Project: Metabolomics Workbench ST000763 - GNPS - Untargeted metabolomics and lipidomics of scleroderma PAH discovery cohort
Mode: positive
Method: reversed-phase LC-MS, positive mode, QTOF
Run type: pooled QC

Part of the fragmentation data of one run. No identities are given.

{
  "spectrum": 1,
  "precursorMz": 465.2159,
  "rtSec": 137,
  "ions": [[119.0856, 186], [220.1250, 309], [223.1418, 226], [235.1415, 710], [235.1513, 506], [236.1186, 233], [237.1645, 467], [281.1111, 191], [331.1393, 1000], [331.1583, 517]]
}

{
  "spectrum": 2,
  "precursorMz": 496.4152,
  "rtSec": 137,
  "ions": [[89.0598, 100], [104.1058, 166], [124.9986, 92], [133.0841, 136], [177.1134, 46], [184.0729, 859], [239.1501, 148], [283.1759, 641], [478.3332, 240], [496.4195, 1000]]
}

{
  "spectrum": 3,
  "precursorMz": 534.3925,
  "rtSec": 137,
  "ions": [[104.1058, 57], [119.0851, 81], [195.1153, 35], [236.1479, 29], [378.0929, 48], [433.1469, 75], [433.1608, 134], [478.1834, 54], [499.1307, 55], [534.3890, 1000]]
}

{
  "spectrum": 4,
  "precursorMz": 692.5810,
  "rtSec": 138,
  "ions": [[100.1127, 156], [184.0746, 143], [279.2340, 89], [524.3675, 69], [546.3560, 136], [632.2729, 62], [632.4279, 51], [633.4384, 25], [675.3864, 70], [692.5792, 1000]]
}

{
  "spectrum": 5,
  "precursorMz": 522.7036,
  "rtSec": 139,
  "ions": [[100.1210, 62], [104.1110, 220], [184.0732, 1000], [504.3426, 46], [504.4054, 69], [505.4066, 461], [520.6810, 187]]
}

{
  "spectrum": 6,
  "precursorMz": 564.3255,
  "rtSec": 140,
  "ions": [[216.1779, 52], [220.1260, 88], [235.1472, 391], [331.1483, 448], [453.0034, 85], [465.2221, 71], [505.2554, 134], [529.4194, 51], [547.4460, 62], [564.3304, 1000]]
}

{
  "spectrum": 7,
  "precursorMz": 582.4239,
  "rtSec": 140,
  "ions": [[184.0734, 120], [506.3612, 68], [524.3721, 1000], [582.4255, 119]]
}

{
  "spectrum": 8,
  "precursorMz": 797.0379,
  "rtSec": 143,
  "ions": [[184.0744, 67], [487.2794, 191], [506.3647, 71], [524.3735, 724], [546.3544, 1000], [797.0399, 501]]
}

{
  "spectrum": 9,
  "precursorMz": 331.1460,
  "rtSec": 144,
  "ions": [[91.0560, 217], [98.9855, 480], [149.0208, 175], [176.9896, 307], [205.1046, 326], [220.1260, 1000], [223.1499, 250], [235.1469, 942], [255.0034, 344], [331.1429, 370]]
}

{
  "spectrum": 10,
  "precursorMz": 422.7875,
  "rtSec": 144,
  "ions": [[100.1158, 77], [112.9905, 154], [184.0723, 131], [321.2116, 1000], [422.7852, 469]]
}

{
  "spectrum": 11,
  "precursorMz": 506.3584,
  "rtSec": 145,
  "ions": [[86.0976, 23], [100.1116, 41], [279.0999, 55], [321.0234, 132], [321.0487, 59], [377.0881, 465], [433.1546, 245], [463.2703, 87], [489.2185, 460], [506.3564, 1000]]
}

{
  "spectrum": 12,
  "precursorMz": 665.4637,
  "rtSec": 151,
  "ions": [[100.1133, 253], [184.0721, 35], [219.1837, 21], [582.2460, 54], [605.2355, 35], [637.3074, 134], [638.3105, 49], [654.3342, 48], [655.3329, 38], [665.4608, 1000]]
}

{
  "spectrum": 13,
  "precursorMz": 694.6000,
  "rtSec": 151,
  "ions": [[100.1124, 168], [279.2364, 23], [579.5385, 346], [634.4440, 72], [677.4101, 25], [694.5959, 1000]]
}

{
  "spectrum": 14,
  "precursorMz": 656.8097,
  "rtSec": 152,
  "ions": [[527.1889, 77], [581.2460, 130], [582.2512, 78], [583.2498, 361], [637.3059, 244], [639.3121, 1000], [640.3137, 41], [656.8097, 79]]
}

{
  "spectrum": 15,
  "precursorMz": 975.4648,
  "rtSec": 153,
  "ions": [[581.2379, 167], [582.2556, 88], [637.3093, 984], [638.3084, 495], [640.3132, 49], [654.3331, 216], [655.3325, 136], [659.2894, 1000], [660.2940, 342], [975.4579, 759]]
}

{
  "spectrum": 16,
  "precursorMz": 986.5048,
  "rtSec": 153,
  "ions": [[525.1932, 54], [581.2421, 217], [637.3034, 1000], [654.3326, 215], [659.2864, 58], [675.2753, 52], [682.3658, 769], [986.4963, 229]]
}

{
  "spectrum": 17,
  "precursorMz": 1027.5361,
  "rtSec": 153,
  "ions": [[581.2497, 61], [637.3033, 143], [659.2894, 122], [682.3655, 993], [736.4106, 1000], [1027.5283, 487]]
}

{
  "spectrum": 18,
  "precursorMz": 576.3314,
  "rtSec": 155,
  "ions": [[119.0870, 277], [133.0659, 78], [263.1282, 114], [307.1212, 51], [397.2056, 112], [531.2731, 1000], [576.3344, 528]]
}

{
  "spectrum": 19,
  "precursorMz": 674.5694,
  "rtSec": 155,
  "ions": [[100.1120, 187], [184.0720, 56], [184.0847, 48], [415.1678, 105], [527.3073, 76], [601.3792, 46], [614.4091, 76], [639.4504, 71], [657.4406, 24], [674.5712, 1000]]
}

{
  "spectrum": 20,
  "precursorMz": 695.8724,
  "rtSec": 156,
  "ions": [[100.1136, 96], [525.1799, 69], [581.2450, 356], [582.2344, 71], [582.2535, 138], [637.3052, 1000], [638.3082, 674], [654.3312, 190], [655.3366, 171], [695.8813, 90]]
}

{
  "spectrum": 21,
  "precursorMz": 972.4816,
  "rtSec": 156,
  "ions": [[581.2429, 160], [637.3056, 1000], [654.3316, 259], [972.4824, 177]]
}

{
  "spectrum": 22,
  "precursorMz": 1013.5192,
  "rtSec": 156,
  "ions": [[581.2416, 134], [637.3065, 1000], [654.3307, 220], [736.4092, 881], [974.9240, 44], [1013.5197, 254]]
}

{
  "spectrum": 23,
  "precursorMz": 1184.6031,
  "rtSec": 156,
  "ions": [[397.2011, 51], [531.2746, 1000], [548.2995, 77], [637.3035, 138], [654.3315, 43], [1184.5970, 446]]
}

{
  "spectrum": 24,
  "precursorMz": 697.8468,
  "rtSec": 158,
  "ions": [[100.1129, 116], [525.1831, 72], [581.2437, 324], [637.3081, 1000], [638.3089, 219], [659.2869, 593], [697.8531, 71]]
}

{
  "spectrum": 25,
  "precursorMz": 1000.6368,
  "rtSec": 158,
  "ions": [[151.0972, 438], [347.3167, 485], [364.3425, 1000], [637.3108, 52], [682.3622, 57], [710.3896, 62], [1000.6418, 232]]
}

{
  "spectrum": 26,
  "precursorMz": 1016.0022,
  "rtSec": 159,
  "ions": [[100.1122, 88], [638.3187, 83], [659.2922, 1000], [736.4117, 939], [737.3985, 53], [1015.9963, 794]]
}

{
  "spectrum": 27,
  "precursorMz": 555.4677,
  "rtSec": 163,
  "ions": [[59.0633, 190], [100.1122, 67], [277.2167, 26], [420.1924, 49], [421.1871, 69], [451.2425, 30], [452.2603, 36], [495.2636, 25], [553.4819, 26], [555.4720, 1000]]
}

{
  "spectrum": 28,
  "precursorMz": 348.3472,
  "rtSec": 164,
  "ions": [[98.9861, 523], [100.1113, 473], [113.0623, 213], [176.9922, 164], [252.9956, 804], [254.9897, 493], [313.2746, 437], [331.0004, 1000], [331.0205, 225], [331.2773, 374]]
}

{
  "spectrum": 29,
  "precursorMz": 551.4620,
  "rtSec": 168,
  "ions": [[100.1133, 221], [119.0863, 235], [120.0857, 150], [399.1905, 158], [491.3416, 186], [510.1456, 143], [515.4456, 412], [533.4551, 504], [534.2903, 960], [551.4626, 1000]]
}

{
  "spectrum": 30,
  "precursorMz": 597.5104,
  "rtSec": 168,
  "ions": [[59.0639, 544], [137.0587, 277], [281.2476, 539], [403.3579, 371], [404.3620, 1000], [455.1335, 520], [544.3813, 240], [561.4942, 205], [562.4893, 447], [579.4993, 424]]
}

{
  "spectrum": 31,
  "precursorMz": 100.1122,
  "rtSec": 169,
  "ions": [[53.0423, 44], [55.0579, 1000], [83.0883, 755], [100.1149, 651]]
}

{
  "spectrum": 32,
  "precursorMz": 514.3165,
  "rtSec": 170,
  "ions": [[100.1139, 148], [119.0840, 41], [135.0645, 116], [197.0740, 48], [341.0120, 63], [403.0376, 253], [415.2050, 112], [419.0603, 77], [479.0861, 135], [514.3147, 1000]]
}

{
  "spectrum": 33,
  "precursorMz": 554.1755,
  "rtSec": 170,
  "ions": [[207.0333, 144], [223.0647, 303], [266.9999, 255], [281.0509, 297], [297.0811, 60], [355.0706, 782], [371.1023, 1000], [519.1434, 61], [537.1505, 88], [554.1760, 264]]
}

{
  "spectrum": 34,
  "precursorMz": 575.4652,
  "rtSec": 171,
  "ions": [[279.1158, 89], [321.0197, 117], [335.1777, 96], [377.0963, 213], [433.1537, 1000], [463.9982, 42], [507.2104, 43], [515.3571, 44], [539.4540, 73], [557.4566, 211]]
}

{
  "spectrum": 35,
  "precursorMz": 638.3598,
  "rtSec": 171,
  "ions": [[83.0857, 32], [100.1131, 435], [101.1154, 28], [159.0818, 23], [483.1947, 22], [539.2531, 146], [582.2412, 18], [638.3583, 1000]]
}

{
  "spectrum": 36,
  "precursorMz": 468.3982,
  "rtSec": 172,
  "ions": [[151.1090, 81], [177.1101, 117], [294.3126, 113], [415.3497, 479], [415.3701, 134], [425.3107, 226], [433.3686, 747], [450.3190, 279], [451.3753, 606], [468.3994, 1000]]
}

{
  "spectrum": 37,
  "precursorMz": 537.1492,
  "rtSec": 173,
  "ions": [[207.0307, 120], [211.0230, 69], [223.0675, 217], [266.9974, 204], [274.9886, 45], [281.0502, 162], [355.0685, 670], [371.0996, 1000], [445.1196, 57]]
}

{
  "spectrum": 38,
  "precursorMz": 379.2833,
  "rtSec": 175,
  "ions": [[154.9347, 130], [155.0873, 130], [196.9498, 261], [214.9555, 599], [257.0023, 149], [258.9624, 150], [279.0920, 578], [280.0978, 640], [318.9993, 125], [379.2835, 1000]]
}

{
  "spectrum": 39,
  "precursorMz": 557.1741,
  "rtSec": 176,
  "ions": [[223.0641, 183], [269.0001, 207], [356.0699, 387], [357.0686, 399], [358.0701, 610], [372.1012, 498], [373.1004, 604], [374.1015, 1000], [540.1567, 203], [557.1753, 529]]
}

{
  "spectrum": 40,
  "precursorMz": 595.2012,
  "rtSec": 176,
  "ions": [[59.0631, 272], [59.0901, 15], [559.4538, 31], [559.4888, 46], [560.4808, 15], [578.4745, 78], [578.5017, 63], [595.2028, 1000]]
}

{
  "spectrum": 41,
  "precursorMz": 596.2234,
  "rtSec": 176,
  "ions": [[59.0630, 1000], [60.0838, 231], [489.1176, 110], [561.1382, 470], [561.4887, 588], [579.5094, 478]]
}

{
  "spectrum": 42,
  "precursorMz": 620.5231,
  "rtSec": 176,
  "ions": [[88.0751, 244], [88.1141, 406], [89.0776, 225], [100.1139, 256], [339.2467, 303], [340.2530, 320], [433.1570, 452], [532.2731, 249], [533.2786, 1000], [575.3151, 218]]
}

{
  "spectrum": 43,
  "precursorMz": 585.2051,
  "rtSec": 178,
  "ions": [[88.0768, 41], [585.2048, 1000]]
}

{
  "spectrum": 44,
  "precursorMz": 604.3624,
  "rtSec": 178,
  "ions": [[74.0975, 121], [88.0775, 23], [100.1158, 56], [119.0847, 27], [435.1671, 52], [531.2712, 172], [587.2996, 60], [587.3368, 105], [604.3638, 1000]]
}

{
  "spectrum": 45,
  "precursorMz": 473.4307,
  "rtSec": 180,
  "ions": [[59.0624, 552], [88.0771, 1000], [88.1134, 567], [145.1001, 163], [219.1697, 301], [306.1900, 355], [413.2517, 275], [413.2709, 103], [438.3872, 567]]
}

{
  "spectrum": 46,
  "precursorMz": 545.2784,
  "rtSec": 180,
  "ions": [[165.0359, 103], [183.0414, 201], [229.0058, 457], [435.1700, 1000], [485.1368, 66], [545.2838, 667]]
}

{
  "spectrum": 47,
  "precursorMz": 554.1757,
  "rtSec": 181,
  "ions": [[207.0275, 79], [223.0638, 332], [266.9967, 207], [281.0504, 324], [355.0696, 793], [371.1020, 1000], [445.1132, 72], [519.1376, 128], [537.1556, 76], [554.1794, 409]]
}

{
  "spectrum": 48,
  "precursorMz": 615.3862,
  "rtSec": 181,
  "ions": [[199.0231, 82], [281.2410, 58], [299.2639, 94], [317.2693, 96], [318.2690, 83], [416.0358, 79], [556.1772, 73], [580.4973, 47], [598.5009, 161], [615.3826, 1000]]
}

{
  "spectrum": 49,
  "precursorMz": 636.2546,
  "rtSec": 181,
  "ions": [[100.1115, 215], [135.0630, 11], [356.2165, 71], [446.9737, 40], [463.0006, 51], [463.0212, 20], [525.0150, 108], [541.0729, 109], [601.0920, 184], [636.2623, 1000]]
}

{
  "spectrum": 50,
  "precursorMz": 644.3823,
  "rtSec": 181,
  "ions": [[100.1180, 69], [119.0875, 99], [133.0977, 49], [183.0461, 115], [228.9989, 145], [379.1200, 83], [435.1710, 462], [545.2719, 253], [545.2963, 406], [644.3827, 1000]]
}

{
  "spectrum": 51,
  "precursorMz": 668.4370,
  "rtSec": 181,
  "ions": [[59.0625, 259], [100.1123, 131], [119.0842, 107], [569.2765, 117], [651.3088, 377], [668.4340, 1000]]
}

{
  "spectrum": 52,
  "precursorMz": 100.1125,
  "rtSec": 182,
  "ions": [[53.0411, 45], [55.0576, 1000], [83.0876, 735], [100.1141, 620]]
}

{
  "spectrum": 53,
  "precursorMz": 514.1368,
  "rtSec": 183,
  "ions": [[135.0635, 456], [197.0779, 194], [341.0172, 229], [403.0338, 1000], [419.0520, 135], [419.0665, 310], [479.0921, 239], [479.1166, 339], [497.1205, 147], [514.1346, 413]]
}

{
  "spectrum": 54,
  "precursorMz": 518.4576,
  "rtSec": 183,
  "ions": [[100.1131, 231], [205.9906, 112], [338.1981, 1000], [398.2209, 242], [445.1936, 443], [458.2475, 111], [458.2724, 259], [458.3252, 111], [459.2513, 403], [501.2521, 426]]
}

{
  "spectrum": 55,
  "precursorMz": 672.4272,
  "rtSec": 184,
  "ions": [[100.1106, 34], [133.0649, 29], [161.1342, 104], [263.1269, 65], [397.2102, 71], [411.1932, 36], [547.0214, 51], [559.0496, 30], [573.3226, 384], [672.4227, 1000]]
}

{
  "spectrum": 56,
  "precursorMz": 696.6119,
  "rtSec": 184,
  "ions": [[100.1140, 169], [351.3099, 469], [352.3073, 474], [581.5385, 42], [636.4409, 28], [636.4649, 95], [636.5261, 25], [696.6116, 1000]]
}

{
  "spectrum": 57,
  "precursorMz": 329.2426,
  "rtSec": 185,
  "ions": [[80.9730, 20], [98.9844, 199], [174.9925, 95], [176.9878, 44], [228.1213, 10], [245.1005, 10], [251.0014, 93], [252.9990, 93], [312.1393, 17], [329.2412, 1000]]
}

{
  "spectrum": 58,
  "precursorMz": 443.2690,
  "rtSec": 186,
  "ions": [[309.2121, 379], [323.2273, 1000], [341.2435, 82], [383.2431, 91], [443.2626, 452]]
}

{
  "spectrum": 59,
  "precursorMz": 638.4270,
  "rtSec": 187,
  "ions": [[59.0631, 173], [59.0713, 38], [419.2323, 35], [526.1900, 41], [527.0035, 31], [582.2601, 73], [593.3476, 60], [621.2755, 33], [621.3018, 95], [638.4286, 1000]]
}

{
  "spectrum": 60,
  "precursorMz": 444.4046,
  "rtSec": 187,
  "ions": [[100.1138, 260], [309.2052, 165], [310.2132, 218], [323.2242, 262], [324.2280, 1000], [384.2517, 171], [444.4026, 175]]
}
